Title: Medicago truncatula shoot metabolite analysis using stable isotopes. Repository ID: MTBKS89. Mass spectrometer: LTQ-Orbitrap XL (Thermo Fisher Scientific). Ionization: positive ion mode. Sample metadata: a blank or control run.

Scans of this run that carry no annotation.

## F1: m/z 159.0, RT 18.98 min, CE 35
above 50% of base peak:
116.9, 106.9
15-50%:
97.0
below 15%:
146.4, 141.0, 137.5, 118.0, 116.3, 115.0, 91.0

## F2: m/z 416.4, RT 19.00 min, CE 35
above 50% of base peak:
371.2
15-50%:
370.3
below 15%:
414.8, 398.7, 397.8, 396.2, 393.4, 387.8, 353.4, 347.9, 347.1, 294.3, 259.2, 240.9

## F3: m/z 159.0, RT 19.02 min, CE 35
above 50% of base peak:
116.9, 106.9
15-50%:
96.9
below 15%:
146.6, 137.7, 117.9, 115.0, 90.9

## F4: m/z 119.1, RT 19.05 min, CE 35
above 50% of base peak:
107.2, 98.4, 69.0
15-50%:
109.9, 91.0, 59.9
below 15%:
118.9, 115.9, 113.1, 108.1, 100.8, 96.4, 88.1, 86.9

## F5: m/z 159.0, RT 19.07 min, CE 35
above 50% of base peak:
96.9
15-50%:
115.0, 90.9
below 15%:
147.0, 141.0, 138.6, 138.0, 131.0, 128.9, 117.9, 117.0, 112.9, 107.0, 77.0

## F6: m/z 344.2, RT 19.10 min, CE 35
above 50% of base peak:
327.3

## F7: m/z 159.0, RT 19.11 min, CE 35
above 50% of base peak:
96.9
15-50%:
114.9, 91.0
below 15%:
147.0, 141.0, 138.2, 129.0, 117.9, 117.0, 113.0, 106.9, 77.0

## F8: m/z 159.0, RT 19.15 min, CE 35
above 50% of base peak:
96.9
15-50%:
114.9, 90.9
below 15%:
147.0, 141.1, 137.9, 128.9, 117.9, 116.9, 113.0, 107.1, 77.0

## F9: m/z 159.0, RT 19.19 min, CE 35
above 50% of base peak:
97.0
15-50%:
115.1, 91.0
below 15%:
147.2, 141.1, 131.1, 129.0, 117.9, 117.0, 113.0, 106.9, 77.0

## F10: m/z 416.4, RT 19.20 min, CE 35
above 50% of base peak:
370.9
below 15%:
399.4, 398.4, 397.6, 396.2, 375.1, 350.1, 344.9, 322.7, 303.2

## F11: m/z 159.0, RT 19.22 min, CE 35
above 50% of base peak:
116.9
15-50%:
107.0, 97.0
below 15%:
146.5, 137.7, 117.9, 114.9, 91.0

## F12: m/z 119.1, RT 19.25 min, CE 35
above 50% of base peak:
110.0, 107.6, 98.4, 69.0
15-50%:
118.9, 107.0, 91.0
below 15%:
116.1, 101.3, 99.2, 77.0, 73.0, 60.1

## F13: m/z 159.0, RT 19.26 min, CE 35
above 50% of base peak:
116.9, 107.0
15-50%:
97.0
below 15%:
146.4, 138.4, 137.4, 117.9, 114.9, 91.0

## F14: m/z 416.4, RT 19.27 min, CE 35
above 50% of base peak:
371.1
15-50%:
370.0
below 15%:
398.8, 397.8, 392.9, 387.9, 380.1, 352.8, 346.4, 331.1, 326.0, 279.3, 259.1, 234.1

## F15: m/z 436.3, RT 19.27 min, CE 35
above 50% of base peak:
392.1
below 15%:
391.0

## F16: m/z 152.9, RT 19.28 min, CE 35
above 50% of base peak:
135.1, 112.0
15-50%:
125.2, 111.0, 109.0, 107.0, 97.0, 95.0, 93.0
below 15%:
134.5, 132.2, 129.8, 126.0, 124.4

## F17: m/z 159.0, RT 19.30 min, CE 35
above 50% of base peak:
116.9, 107.0
15-50%:
97.0
below 15%:
146.5, 137.6, 117.9, 114.9, 90.9

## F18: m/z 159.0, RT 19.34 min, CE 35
above 50% of base peak:
117.0, 107.0
15-50%:
96.9
below 15%:
146.4, 141.1, 137.6, 118.0, 116.0, 114.9, 91.0

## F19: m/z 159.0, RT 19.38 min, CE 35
above 50% of base peak:
116.9
15-50%:
107.0, 97.0
below 15%:
146.5, 138.3, 137.5, 117.9, 115.0, 90.9

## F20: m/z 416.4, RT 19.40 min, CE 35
above 50% of base peak:
370.9
15-50%:
375.0
below 15%:
387.9, 373.7, 371.6, 353.1, 345.3, 335.5, 328.5, 284.8, 259.2

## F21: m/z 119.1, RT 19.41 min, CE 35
above 50% of base peak:
107.2, 98.4, 69.1
15-50%:
118.9, 110.0, 91.1, 59.9
below 15%:
108.1, 105.6, 101.1, 96.6, 84.9, 79.3, 75.0

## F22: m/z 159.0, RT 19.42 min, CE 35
above 50% of base peak:
116.9, 106.9
15-50%:
97.0
below 15%:
146.7, 137.4, 118.0, 115.0, 91.0

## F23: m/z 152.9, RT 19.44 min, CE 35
above 50% of base peak:
135.2, 111.9
15-50%:
141.4, 132.2, 126.1, 124.9, 111.1, 109.1, 97.0, 95.0, 93.1
below 15%:
134.4, 129.9, 107.1

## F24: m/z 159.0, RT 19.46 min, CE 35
above 50% of base peak:
116.9, 106.9
15-50%:
96.9
below 15%:
146.3, 141.1, 137.6, 117.9, 116.2, 115.0, 91.0

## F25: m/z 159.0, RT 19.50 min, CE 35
above 50% of base peak:
117.0
15-50%:
106.9, 97.0
below 15%:
146.4, 138.4, 137.4, 118.0, 116.0, 114.9, 90.9

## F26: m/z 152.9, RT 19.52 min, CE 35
above 50% of base peak:
135.2, 112.0, 110.9
15-50%:
140.9, 134.6, 125.1, 109.1, 107.1, 95.0, 93.1
below 15%:
132.2, 130.0, 126.0, 97.1

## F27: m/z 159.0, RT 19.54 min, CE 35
above 50% of base peak:
116.9, 107.0
15-50%:
96.9
below 15%:
146.4, 141.0, 137.4, 117.9, 115.0, 90.9

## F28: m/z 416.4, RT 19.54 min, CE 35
above 50% of base peak:
371.2
15-50%:
399.0, 369.5
below 15%:
397.8, 388.0, 375.7, 374.7, 370.1, 356.2, 353.2, 351.4, 328.6

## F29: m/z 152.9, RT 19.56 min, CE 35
above 50% of base peak:
135.1, 112.0
15-50%:
126.1, 125.2, 111.0, 109.1, 107.2, 95.0
below 15%:
143.3, 141.5, 140.9, 134.3, 132.1, 93.0

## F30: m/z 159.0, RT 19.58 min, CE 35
above 50% of base peak:
117.0, 107.0
15-50%:
96.9
below 15%:
146.3, 141.1, 137.7, 117.9, 116.2, 115.0, 91.0
